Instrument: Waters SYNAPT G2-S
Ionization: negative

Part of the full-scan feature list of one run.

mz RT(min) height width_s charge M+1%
440.888 14.09 1.8e3 9 - -
444.865 14.09 1.2e3 8 - -
508.875 14.09 1.2e3 8 - -
376.879 14.09 9.1e2 11 - -
308.890 14.09 8.0e2 11 - -
576.864 14.09 7.7e2 11 - -
596.816 14.09 6.6e2 7 - -
86.977 14.09 5.5e2 16 - -
590.794 14.09 5.5e2 5 - -
506.835 14.09 5.2e2 5 - -
294.884 14.09 5.1e2 13 - -
428.892 14.09 3.9e2 9 - -
574.825 14.09 3.8e2 9 - -
378.918 14.12 2.0e3 21 - -
310.931 14.12 1.9e3 20 - -
460.836 14.12 1.3e3 8 - -
224.938 14.12 1.1e3 20 - -
528.824 14.12 8.2e2 10 - -
580.839 14.12 7.3e2 10 - -
596.807 14.12 6.2e2 6 - -
178.933 14.12 4.0e2 21 - -
482.819 14.12 3.4e2 8 - -
512.852 14.14 1.0e3 9 - -
446.905 14.14 9.4e2 10 - -
218.983 14.14 6.2e2 8 - -
164.927 14.14 5.3e2 9 - -
132.868 14.14 4.6e2 15 - -
514.892 14.15 9.1e2 19 - -
450.882 14.15 8.4e2 21 - -
360.913 14.15 6.3e2 14 - -
716.814 14.17 3.4e2 9 - -
134.866 14.19 5.3e2 14 - -
582.880 14.21 5.8e2 16 - -
382.896 14.22 6.3e2 13 - -
466.849 14.22 4.5e2 6 - -
154.947 14.22 4.0e2 17 - -
248.901 14.22 3.6e2 20 - -
498.826 14.22 3.4e2 8 - -
321.859 14.24 4.1e2 7 - -
314.907 14.24 3.4e2 16 - -
